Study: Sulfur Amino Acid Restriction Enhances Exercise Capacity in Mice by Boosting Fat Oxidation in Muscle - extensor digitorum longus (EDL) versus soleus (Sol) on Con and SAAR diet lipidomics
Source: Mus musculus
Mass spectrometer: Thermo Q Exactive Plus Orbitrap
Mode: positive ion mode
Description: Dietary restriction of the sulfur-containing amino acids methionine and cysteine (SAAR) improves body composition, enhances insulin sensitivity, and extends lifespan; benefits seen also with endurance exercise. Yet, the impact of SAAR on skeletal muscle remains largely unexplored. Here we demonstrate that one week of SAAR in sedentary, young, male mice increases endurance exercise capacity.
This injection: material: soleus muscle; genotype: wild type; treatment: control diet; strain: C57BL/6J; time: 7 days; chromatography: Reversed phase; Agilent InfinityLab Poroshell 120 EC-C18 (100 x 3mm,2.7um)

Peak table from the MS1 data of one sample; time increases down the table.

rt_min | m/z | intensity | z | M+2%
10.88 | 455.351 | 5.0e5 | - | -
10.88 | 545.454 | 4.9e5 | - | -
10.88 | 483.365 | 4.7e5 | - | -
10.88 | 385.307 | 4.3e5 | - | -
10.88 | 721.584 | 4.2e5 | - | -
10.88 | 301.211 | 4.1e5 | - | -
10.88 | 479.349 | 4.0e5 | - | -
10.88 | 447.323 | 3.9e5 | - | -
10.88 | 478.410 | 3.9e5 | - | -
10.88 | 411.287 | 3.5e5 | - | -
10.88 | 515.443 | 3.5e5 | - | -
10.88 | 495.344 | 3.4e5 | - | -
10.88 | 707.605 | 3.4e5 | 1 | -
10.88 | 266.172 | 3.3e5 | - | -
10.88 | 335.255 | 3.3e5 | - | -
10.88 | 477.333 | 3.3e5 | - | -
10.88 | 465.333 | 3.2e5 | - | -
10.88 | 471.213 | 3.2e5 | - | -
10.88 | 990.374 | 3.2e5 | - | -
10.88 | 792.160 | 3.1e5 | - | -
10.88 | 420.308 | 3.1e5 | - | -
10.88 | 463.376 | 3.1e5 | - | -
10.88 | 397.271 | 3.0e5 | - | -
10.88 | 453.335 | 2.9e5 | - | -
10.91 | 704.633 | 2.5e6 | 1 | -
10.91 | 397.307 | 1.5e6 | 1 | -
10.91 | 794.155 | 1.4e6 | 1 | -
10.91 | 421.292 | 1.3e6 | 1 | -
10.91 | 413.265 | 1.0e6 | 1 | -
10.91 | 393.297 | 9.7e5 | - | -
10.91 | 613.365 | 9.6e5 | 1 | -
10.91 | 360.323 | 8.8e5 | - | -
10.91 | 405.333 | 8.3e5 | 1 | -
10.91 | 339.325 | 8.0e5 | 1 | -
10.91 | 365.266 | 6.6e5 | - | -
10.91 | 739.574 | 6.0e5 | 1 | -
10.91 | 311.234 | 5.8e5 | - | -
10.91 | 483.380 | 5.4e5 | - | -
10.91 | 321.239 | 5.1e5 | - | -
10.91 | 696.269 | 4.6e5 | - | -
10.91 | 844.546 | 4.3e5 | 1 | -
10.91 | 329.283 | 4.3e5 | - | -
10.91 | 490.210 | 3.7e5 | - | -
10.91 | 433.292 | 3.4e5 | - | -
10.91 | 377.302 | 3.3e5 | - | -
10.91 | 412.282 | 3.2e5 | - | -
10.91 | 426.357 | 3.1e5 | - | -
10.91 | 441.335 | 3.0e5 | - | -
10.93 | 375.325 | 2.4e6 | - | -
10.93 | 674.287 | 1.4e6 | 1 | -
10.93 | 406.310 | 1.3e6 | 1 | -
10.93 | 475.412 | 8.4e5 | - | -
10.93 | 792.574 | 7.0e5 | 1 | -
10.93 | 293.208 | 4.8e5 | - | -
10.93 | 400.341 | 4.2e5 | - | -
10.93 | 531.438 | 4.2e5 | - | -
10.93 | 360.292 | 3.9e5 | - | -
10.93 | 371.315 | 3.7e5 | - | -
10.93 | 365.248 | 3.6e5 | - | -
10.93 | 718.617 | 3.3e5 | - | -
10.95 | 315.231 | 2.2e6 | 1 | -
10.95 | 860.540 | 1.1e6 | 1 | -
10.95 | 443.220 | 4.5e5 | - | -
10.95 | 435.307 | 3.9e5 | - | -
10.95 | 379.281 | 3.8e5 | - | -
10.95 | 522.488 | 3.7e5 | - | -
10.95 | 776.579 | 3.1e5 | - | -
10.95 | 407.276 | 3.0e5 | - | -
10.98 | 964.614 | 2.0e6 | 1 | -
10.98 | 457.286 | 1.4e6 | 1 | -
10.98 | 640.535 | 1.2e6 | 1 | -
10.98 | 816.574 | 7.1e5 | 1 | -
10.98 | 273.257 | 6.7e5 | - | -
10.98 | 969.569 | 6.2e5 | 1 | -
10.98 | 305.247 | 5.5e5 | - | -
10.98 | 882.585 | 5.3e5 | 1 | -
10.98 | 457.367 | 4.3e5 | 1 | -
10.98 | 397.163 | 3.0e5 | - | -
11.00 | 423.419 | 1.7e6 | 1 | -
11.00 | 375.181 | 1.6e6 | 1 | -
11.00 | 526.483 | 1.2e6 | 1 | -
11.00 | 402.321 | 5.4e5 | - | -
11.00 | 440.446 | 5.3e5 | 1 | -
11.00 | 658.292 | 4.9e5 | - | -
11.00 | 980.609 | 4.1e5 | 1 | -
11.02 | 822.564 | 2.2e6 | 1 | 11
11.02 | 466.534 | 6.5e5 | 1 | -
11.02 | 544.391 | 3.9e5 | - | -
11.05 | 775.711 | 7.9e5 | - | -
11.09 | 407.387 | 1.5e6 | 1 | -
11.09 | 820.547 | 1.3e6 | 1 | -
11.12 | 616.448 | 1.6e6 | 1 | 12
11.12 | 312.325 | 7.9e5 | 1 | -
11.12 | 810.491 | 6.5e5 | 1 | 30
11.12 | 329.247 | 6.0e5 | - | -
11.12 | 630.464 | 5.4e5 | 1 | -
11.12 | 602.433 | 5.0e5 | 1 | -
11.12 | 628.448 | 4.3e5 | 1 | -
11.12 | 424.414 | 3.3e5 | - | -
11.14 | 596.509 | 1.2e6 | 1 | -
